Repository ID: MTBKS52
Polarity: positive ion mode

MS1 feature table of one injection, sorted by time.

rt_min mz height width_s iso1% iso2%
13.56 184.988 5.1e1 39 - -
13.56 894.502 3.0e1 6 - -
13.56 158.961 1.8e1 6 - -
13.56 466.262 5.9e1 3 - -
13.56 893.484 5.0e1 10 - -
13.56 509.292 3.2e1 3 - -
13.56 531.266 2.8e1 6 - -
13.56 418.242 2.0e1 7 - -
13.57 639.132 2.5e1 4 - -
13.57 711.218 2.4e1 3 - -
13.57 918.532 2.2e1 6 - -
13.58 542.190 2.4e1 10 - -
13.58 511.229 2.2e1 17 - -
13.59 1021.466 2.9e1 18 - -
13.59 271.095 2.8e1 4 - -
13.61 541.190 6.4e1 29 - -
13.61 529.380 3.3e1 4 - -
13.61 110.019 1.8e1 19 - -
13.61 448.253 5.0e1 15 - -
13.61 917.529 3.1e1 3 - -
13.61 633.416 2.0e1 5 - -
13.62 184.990 4.8e1 6 - -
13.62 435.252 3.0e1 7 - -
13.63 534.281 3.5e1 8 - -
13.63 418.248 2.6e1 3 - -
13.63 578.188 1.9e1 5 - -
13.65 263.241 4.0e1 4 - -
13.65 578.200 2.2e1 6 - -
13.65 270.597 2.0e1 9 - -
13.66 599.410 1.8e1 9 - -
13.67 491.276 5.3e1 27 34 -
13.67 158.965 2.0e1 4 - -
13.67 965.538 6.6e1 30 - -
13.67 277.217 5.1e1 9 - -
13.67 531.276 2.4e1 7 - -
13.68 457.234 3.5e1 19 - -
13.68 333.137 2.7e1 8 - -
13.69 143.962 4.4e1 16 - -
13.70 466.266 6.3e1 11 - -
13.70 639.128 2.5e1 5 - -
13.70 376.321 2.4e1 10 - -
13.71 418.242 3.0e1 7 - -
13.72 537.200 3.8e1 7 - -
13.72 607.253 3.6e1 5 - -
13.72 186.981 2.6e1 4 - -
13.72 290.611 4.1e1 17 - -
13.72 141.986 3.2e1 5 - -
13.72 271.095 2.8e1 5 - -
13.73 336.328 7.7e1 8 - -
13.73 691.410 2.7e1 8 - -
13.73 435.260 2.3e1 7 39 -
13.74 747.437 4.9e1 4 67 -
13.74 473.267 3.9e1 5 31 -
13.74 140.993 3.3e1 4 - -
13.75 525.371 4.4e1 5 - -
13.75 781.356 2.4e1 6 - -
13.75 538.194 2.2e1 8 - -
13.76 608.245 2.7e1 3 - -
13.76 484.285 2.5e1 6 - -
13.76 742.478 2.4e1 5 - -
13.77 418.252 2.2e1 3 - -
13.78 302.980 7.5e1 14 - -
13.78 448.261 4.2e1 4 - -
13.78 578.197 2.4e1 6 - -
13.78 1021.469 2.1e1 4 - -
13.79 545.385 5.3e1 8 - -
13.79 304.972 2.6e1 6 - -
13.79 542.195 1.8e1 5 - -
13.80 747.425 5.3e1 5 - -
13.81 263.238 4.0e1 10 - -
13.81 243.887 3.8e1 9 - -
13.81 182.966 2.9e1 19 - -
13.81 987.519 2.7e1 28 - -
13.81 313.263 2.6e1 6 - -
13.81 536.183 1.9e1 4 - -
13.82 563.401 2.4e1 4 - -
13.83 304.981 2.2e1 7 - -
13.83 639.121 2.9e1 5 - -
13.84 302.977 4.8e1 5 - -
13.84 917.540 2.3e1 3 - -
13.85 525.371 3.6e1 4 - -
13.85 100.012 1.9e1 9 - -
13.88 263.236 3.5e1 5 - -
13.88 491.176 2.4e1 8 - -
13.88 101.071 2.3e1 16 - -
13.89 338.280 1.9e1 7 - -
13.89 537.196 1.9e1 4 - -
13.94 140.995 4.4e1 9 - -
13.94 600.416 2.3e1 3 - -
13.95 223.993 2.5e1 14 - -
13.96 618.421 2.1e1 4 - -
13.98 243.889 4.9e1 10 - -
13.98 158.963 2.4e1 8 - -
14.00 617.417 3.3e1 6 - -
14.00 633.420 3.0e1 8 - -
14.00 101.072 2.0e1 30 - -
14.00 571.476 2.0e1 7 - -
14.01 141.984 5.9e1 10 - -
14.01 143.961 5.7e1 19 - -
14.01 550.393 2.2e1 5 36 -
14.02 599.412 4.6e1 11 - -
14.02 145.954 3.0e1 16 - -
14.03 245.227 2.8e1 8 - -
14.03 494.174 1.8e1 4 - -
14.05 485.115 6.8e1 7 52 30
14.05 184.987 6.6e1 22 - -
14.05 355.284 5.2e1 9 37 -
14.05 264.239 2.3e1 4 - -
14.06 245.884 2.0e1 4 - -
14.06 165.988 1.9e1 9 - -
14.07 186.982 2.4e1 5 - -
14.09 491.169 1.9e1 13 - -
14.10 140.994 3.0e1 6 - -
14.11 333.152 6.1e1 8 - -
14.11 374.301 5.8e1 7 35 -
14.11 610.368 3.5e1 6 - -
14.11 243.215 3.0e1 7 - -
14.11 435.077 2.2e1 6 - -
14.11 332.148 3.6e1 8 - -
14.11 301.218 1.9e1 4 - -
14.11 123.118 1.8e1 6 - -
14.12 223.170 2.4e1 6 - -
14.13 261.222 6.4e1 6 22 -
14.13 263.241 5.2e1 2 - -
14.13 339.147 3.0e1 5 - -
14.13 281.245 3.0e1 6 - -
14.14 353.325 2.2e1 3 - -
14.16 225.045 2.1e1 5 - -
14.16 109.101 2.0e1 7 - -
14.18 1045.616 8.0e1 4 58 59
14.18 336.260 4.3e1 10 - -
14.18 540.197 2.4e1 3 - -
14.19 273.085 4.8e1 7 - -
14.21 736.458 7.2e1 6 - -
14.21 691.407 3.9e1 4 56 -
14.21 811.522 2.8e1 5 - -
14.21 741.419 7.2e1 5 - -
14.21 616.416 4.5e1 8 - -
14.21 764.382 3.1e1 7 - -
14.21 726.396 2.0e1 4 - -
14.22 738.916 3.1e1 5 - -
14.22 1194.752 2.2e1 5 - -
14.23 691.416 4.4e1 6 51 -
14.23 749.435 4.2e1 8 - -
14.23 1249.656 3.8e1 9 - -
14.23 1095.650 3.1e1 4 - -
14.23 714.470 3.0e1 4 - -
14.23 725.405 2.1e1 4 - -
14.24 627.340 6.1e1 4 - -
14.24 1443.922 4.5e1 4 - -
14.24 649.408 4.3e1 3 - -
14.24 867.315 3.7e1 6 49 70
14.24 661.334 2.9e1 5 - -
14.24 816.392 2.6e1 6 - -
14.24 831.298 2.3e1 7 74 -
14.25 625.323 7.4e1 10 67 -
14.25 806.389 4.9e1 8 48 -
14.25 1193.740 4.6e1 7 - -
14.25 749.417 3.5e1 7 - -
14.25 741.925 2.8e1 6 - -
14.25 562.336 2.3e1 6 - -
14.26 767.391 7.6e1 6 - -
14.26 483.269 4.3e1 7 - -
14.26 336.266 4.3e1 5 - -
14.26 765.390 3.8e1 9 - -
14.26 561.328 3.6e1 5 53 -
14.26 1251.653 3.2e1 5 69 -
14.26 1250.659 2.8e1 6 89 79
14.26 1094.674 2.6e1 4 - -
14.26 798.542 2.1e1 3 - -
14.26 254.085 1.9e1 6 - -
14.27 355.287 7.3e1 6 25 -
14.27 353.264 4.7e1 9 30 -
14.27 626.322 4.7e1 5 55 -
14.27 269.179 2.1e1 7 - -
14.27 536.195 1.8e1 5 - -
14.27 167.108 2.5e1 4 - -
14.27 631.392 2.2e1 4 - -
14.28 581.396 7.9e1 6 - -
14.28 355.282 6.5e1 7 28 -
14.28 245.227 4.4e1 7 - -
14.28 597.395 4.2e1 5 - -
14.28 769.384 3.8e1 6 - -
14.28 299.204 1.8e1 3 - -
14.29 584.423 4.2e1 3 - -
14.29 141.987 3.1e1 8 - -
14.29 655.410 2.8e1 5 - -
14.29 764.397 2.2e1 3 - -
14.29 639.402 2.1e1 8 - -
14.29 895.442 2.1e1 4 - -
14.29 654.423 1.9e1 6 - -
14.30 574.401 4.3e1 7 50 -
14.30 540.189 3.9e1 6 - -
14.30 893.465 2.4e1 6 - -
14.30 142.990 2.0e1 5 - -
14.30 435.268 1.9e1 4 - -
14.31 483.278 4.3e1 3 - -
14.31 598.401 3.6e1 4 - -
14.31 291.197 2.3e1 6 - -
14.31 145.957 1.9e1 7 - -
14.32 655.393 3.4e1 8 - -
14.32 184.988 6.1e1 22 - -
14.32 987.530 3.4e1 4 - -
14.32 182.966 2.8e1 13 - -
14.32 186.980 2.8e1 3 - -
14.32 145.960 2.4e1 3 - -
14.36 115.965 2.4e1 16 - -
14.36 778.554 2.0e1 6 - -
14.37 507.264 3.2e1 6 - -
14.38 141.980 4.3e1 5 - -
14.38 290.611 4.1e1 20 - -
14.38 270.597 2.9e1 10 - -
14.40 271.594 2.1e1 2 - -
14.40 142.993 2.0e1 9 - -
14.41 578.196 2.2e1 8 - -
14.42 140.996 3.7e1 19 - -
14.42 145.955 1.9e1 4 - -
14.43 141.985 4.4e1 12 - -
14.43 542.190 2.6e1 4 - -
14.43 502.225 2.3e1 4 - -
14.44 143.961 6.2e1 13 - -
14.44 1021.459 4.0e1 12 - -
14.44 543.195 2.5e1 10 - -
14.44 641.128 2.2e1 3 - -
14.44 1022.477 2.0e1 10 - -
14.44 511.221 2.0e1 5 - -
14.44 145.959 1.9e1 4 - -
14.46 537.196 2.4e1 16 - -
14.47 987.526 3.3e1 16 - -
14.47 352.328 2.2e1 4 - -
14.47 508.279 1.8e1 4 - -
14.48 182.963 2.8e1 9 - -
14.48 599.408 2.4e1 5 - -
14.49 449.263 4.9e1 10 - -
14.49 145.956 2.1e1 5 - -
14.50 467.278 5.9e1 5 - -
14.50 600.419 2.5e1 7 - -
14.50 641.122 2.3e1 4 - -
14.50 466.449 2.0e1 4 - -
14.52 778.539 2.4e1 10 - -
14.52 522.496 1.8e1 7 - -
14.53 540.195 5.6e1 15 - -
14.53 485.289 2.5e1 3 - -
14.53 578.186 2.0e1 5 46 -
14.54 967.549 3.4e1 9 - -
14.54 337.275 2.5e1 7 - -
14.54 449.256 6.2e1 9 - -
14.55 763.461 4.5e1 10 - -
14.56 483.270 6.0e1 8 - -
14.56 685.120 2.4e1 14 58 -
14.57 270.598 3.4e1 6 - -
14.57 578.576 2.1e1 7 - -
14.58 143.960 4.9e1 9 - -
14.59 508.281 2.2e1 3 - -
14.59 511.224 2.0e1 5 - -
14.60 449.264 5.4e1 10 - -
14.60 113.015 3.9e1 30 - -
14.60 687.133 2.5e1 4 - -
14.60 965.524 5.1e1 9 - -
14.60 243.888 4.6e1 5 - -
14.61 271.096 5.1e1 7 - -
14.61 540.192 5.0e1 11 - -
14.61 512.239 2.0e1 10 - -
14.62 184.985 6.2e1 10 - -
14.63 639.118 3.2e1 5 - -
14.63 620.617 2.1e1 7 - -
14.63 512.229 2.1e1 7 - -
14.63 352.321 1.8e1 7 - -
14.64 291.614 1.9e1 4 - -
14.64 571.480 1.9e1 18 - -
14.65 738.390 3.0e1 3 - -
14.65 588.238 2.1e1 4 - -
14.65 145.955 2.0e1 8 - -
14.65 554.552 1.9e1 5 - -
14.65 531.395 1.9e1 9 - -
14.65 654.333 7.8e1 4 - -
14.65 682.358 7.3e1 5 - -
14.65 737.372 4.2e1 5 - -
14.65 724.373 3.2e1 4 41 -
14.65 367.623 2.6e1 3 - -
14.65 494.466 2.1e1 6 - -
14.65 780.273 1.9e1 5 - -
14.66 965.538 5.8e1 32 - -
14.66 115.964 2.7e1 13 - -
14.66 624.316 2.5e1 5 - -
14.66 968.569 2.0e1 18 - -
14.67 683.380 3.1e1 4 - -
14.68 639.312 4.9e1 4 - -
14.68 383.183 3.7e1 3 43 -
14.68 687.126 2.3e1 11 - -
14.69 615.398 3.3e1 9 - -
14.69 600.416 3.0e1 6 57 -
14.69 691.452 2.7e1 8 - -
14.70 617.418 4.4e1 6 - -
14.70 564.554 2.0e1 4 - -
14.70 778.549 1.9e1 8 - -
14.71 497.308 3.1e1 9 - -
14.71 705.385 2.0e1 6 - -
14.71 594.593 1.9e1 6 - -
14.71 542.195 3.4e1 15 - -
14.71 1021.454 3.2e1 10 - -
14.71 550.530 1.8e1 3 - -
14.72 733.443 5.3e1 7 - -
14.72 734.437 2.2e1 5 - -
14.72 482.466 2.1e1 9 - -
14.74 767.461 2.4e1 6 - -
14.75 145.960 2.1e1 5 - -
14.75 566.566 2.0e1 3 - -
14.76 639.129 3.6e1 10 - -
14.76 744.447 2.8e1 5 - -
14.76 966.538 2.4e1 9 - -
14.76 636.630 2.2e1 5 - -
14.76 536.515 2.1e1 4 - -
14.76 520.493 2.1e1 5 - -
14.76 685.129 2.1e1 4 - -
14.76 485.288 4.9e1 28 - -
14.76 674.443 3.0e1 3 - -
14.76 622.634 2.7e1 7 - -
14.76 512.227 2.1e1 13 - -
14.76 271.598 2.1e1 12 - -
14.77 302.978 7.0e1 21 - -
14.77 743.428 5.4e1 6 - -
14.78 743.446 5.6e1 4 - -
14.78 483.273 4.9e1 12 - -
14.78 312.260 4.5e1 12 - -
14.78 537.191 2.7e1 7 - -
14.78 508.482 2.2e1 17 - -
14.78 376.312 2.1e1 5 - -
14.79 449.265 5.8e1 5 - -
14.79 673.427 5.4e1 12 - -
14.80 564.547 1.9e1 7 - -
14.81 873.511 7.0e1 4 - -
14.81 314.277 6.0e1 32 - -
14.81 542.204 3.6e1 8 - -
14.81 223.995 1.9e1 5 - -
14.82 634.627 2.9e1 8 - -
14.82 578.569 2.8e1 12 - -
14.82 304.974 2.2e1 11 - -
14.82 165.993 2.2e1 9 - -
14.83 540.197 5.9e1 10 - -
14.83 508.278 4.1e1 3 - -
14.83 988.514 2.2e1 4 - -
14.83 576.546 2.1e1 9 - -
14.84 312.265 3.1e1 4 - -
14.84 182.967 2.7e1 6 - -
14.84 608.609 2.2e1 4 - -
14.84 223.988 2.1e1 4 - -
14.84 582.592 2.1e1 8 - -
14.84 648.648 1.9e1 6 - -
14.85 639.118 5.3e1 3 - -
14.85 1023.468 3.2e1 36 - -
14.86 467.272 6.4e1 20 - -
14.86 987.519 5.2e1 17 - -
14.86 989.523 3.8e1 5 - -
14.86 510.502 2.6e1 5 - -
14.86 618.613 1.9e1 5 - -
14.87 284.916 2.8e1 11 - -
14.87 592.578 2.6e1 16 - -
14.87 566.568 2.6e1 5 - -
14.87 314.283 5.6e1 6 - -
14.88 543.197 5.4e1 12 - -
14.88 270.596 2.9e1 9 - -
14.89 115.967 4.2e1 8 - -
14.89 767.451 3.5e1 4 51 -
14.89 522.503 2.9e1 7 - -
14.89 562.540 2.8e1 6 - -
14.89 599.415 2.7e1 5 - -
14.89 494.478 2.4e1 5 - -
14.89 607.184 2.4e1 11 - -
14.89 511.237 2.3e1 5 35 -
14.89 642.480 2.3e1 6 - -
14.90 641.117 3.4e1 6 - -
14.90 534.498 2.4e1 12 - -
14.90 552.559 2.3e1 3 - -
14.90 640.129 2.0e1 5 - -
14.90 648.635 2.0e1 5 - -
14.90 484.487 1.9e1 5 - -
14.90 633.426 1.8e1 3 - -
14.91 967.558 3.6e1 7 - -
14.91 988.524 3.1e1 8 - -
14.91 602.560 2.1e1 10 - -
14.91 550.545 2.1e1 3 - -
14.92 540.197 6.0e1 8 - -
14.92 186.982 4.3e1 18 - -
14.92 433.238 3.3e1 12 - -
14.92 568.588 3.3e1 4 - -
14.92 622.638 2.4e1 4 - -
14.92 110.020 1.9e1 9 - -
14.93 245.885 3.2e1 9 - -
14.93 537.187 2.7e1 7 - -
14.93 520.479 2.6e1 6 - -
14.93 304.975 2.5e1 6 - -
14.93 685.118 2.4e1 7 - -
14.93 528.332 2.0e1 3 - -
14.93 143.962 7.2e1 19 - -
14.93 608.618 3.2e1 5 - -
14.93 590.569 2.2e1 4 - -
14.93 616.581 1.9e1 5 - -
14.93 588.538 1.9e1 3 - -
14.94 618.590 2.6e1 7 - -
